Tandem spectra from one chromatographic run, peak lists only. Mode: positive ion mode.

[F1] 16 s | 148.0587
{"mz": 84.0402, "int": 42}
{"mz": 102.0505, "int": 25}
{"mz": 130.0112, "int": 4}
{"mz": 130.0471, "int": 33}
{"mz": 130.0726, "int": 4}
{"mz": 131.0304, "int": 4}
{"mz": 148.0595, "int": 100}

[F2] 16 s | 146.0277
{"mz": 84.0410, "int": 33}
{"mz": 84.0769, "int": 9}
{"mz": 85.0244, "int": 20}
{"mz": 85.0729, "int": 9}
{"mz": 102.0501, "int": 11}
{"mz": 130.0491, "int": 15}
{"mz": 134.9932, "int": 10}
{"mz": 144.0994, "int": 100}

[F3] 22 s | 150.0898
{"mz": 89.0569, "int": 5}
{"mz": 107.9543, "int": 6}
{"mz": 118.0375, "int": 3}
{"mz": 121.0616, "int": 13}
{"mz": 131.0545, "int": 8}
{"mz": 135.0641, "int": 19}
{"mz": 150.0885, "int": 100}

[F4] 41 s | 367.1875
{"mz": 133.0538, "int": 11}
{"mz": 187.0213, "int": 9}
{"mz": 205.2603, "int": 5}
{"mz": 206.1405, "int": 8}
{"mz": 220.9325, "int": 13}
{"mz": 239.1024, "int": 11}
{"mz": 276.9608, "int": 9}
{"mz": 306.9559, "int": 12}
{"mz": 311.0337, "int": 9}
{"mz": 322.1275, "int": 22}
{"mz": 330.9248, "int": 10}
{"mz": 331.8953, "int": 5}
{"mz": 332.9167, "int": 10}
{"mz": 367.1909, "int": 100}

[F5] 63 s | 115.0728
{"mz": 90.9440, "int": 15}
{"mz": 97.0622, "int": 30}
{"mz": 100.9403, "int": 3}
{"mz": 115.0706, "int": 100}

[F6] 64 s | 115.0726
{"mz": 89.9433, "int": 10}
{"mz": 90.9419, "int": 8}
{"mz": 97.0643, "int": 32}
{"mz": 108.9548, "int": 6}
{"mz": 115.0725, "int": 100}

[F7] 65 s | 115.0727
{"mz": 90.9420, "int": 12}
{"mz": 97.0623, "int": 93}
{"mz": 108.9571, "int": 12}
{"mz": 109.0738, "int": 12}
{"mz": 115.0731, "int": 100}

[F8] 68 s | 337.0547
{"mz": 140.0692, "int": 8}
{"mz": 206.9960, "int": 10}
{"mz": 221.7962, "int": 8}
{"mz": 223.2290, "int": 6}
{"mz": 251.8492, "int": 8}
{"mz": 263.0590, "int": 12}
{"mz": 280.0531, "int": 9}
{"mz": 304.0372, "int": 7}
{"mz": 319.8688, "int": 12}
{"mz": 335.1284, "int": 11}
{"mz": 337.0589, "int": 100}

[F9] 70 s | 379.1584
{"mz": 126.9823, "int": 12}
{"mz": 211.0731, "int": 8}
{"mz": 222.9651, "int": 10}
{"mz": 225.0636, "int": 6}
{"mz": 259.9728, "int": 6}
{"mz": 271.0158, "int": 5}
{"mz": 292.8841, "int": 8}
{"mz": 331.0331, "int": 12}
{"mz": 332.9376, "int": 8}
{"mz": 379.1620, "int": 100}

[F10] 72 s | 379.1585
{"mz": 97.0222, "int": 8}
{"mz": 147.0440, "int": 7}
{"mz": 185.0119, "int": 6}
{"mz": 217.1033, "int": 6}
{"mz": 218.9501, "int": 11}
{"mz": 241.0497, "int": 5}
{"mz": 275.0338, "int": 8}
{"mz": 282.9891, "int": 7}
{"mz": 298.0289, "int": 5}
{"mz": 304.9663, "int": 4}
{"mz": 370.0721, "int": 5}
{"mz": 379.1617, "int": 100}

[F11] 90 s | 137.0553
{"mz": 92.9454, "int": 12}
{"mz": 96.9999, "int": 14}
{"mz": 98.9815, "int": 8}
{"mz": 137.0554, "int": 100}

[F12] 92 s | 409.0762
{"mz": 147.0437, "int": 11}
{"mz": 158.9931, "int": 9}
{"mz": 163.0531, "int": 11}
{"mz": 177.0535, "int": 52}
{"mz": 178.0554, "int": 9}
{"mz": 199.0357, "int": 48}
{"mz": 233.0265, "int": 36}
{"mz": 274.8929, "int": 8}
{"mz": 282.0010, "int": 10}
{"mz": 286.0142, "int": 9}
{"mz": 323.9965, "int": 11}
{"mz": 334.9354, "int": 8}
{"mz": 382.9123, "int": 9}
{"mz": 409.0790, "int": 100}

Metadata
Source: Citrus sinensis
MS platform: maXis 4G
Material: leaf
Extract: ethanol (100%)
Data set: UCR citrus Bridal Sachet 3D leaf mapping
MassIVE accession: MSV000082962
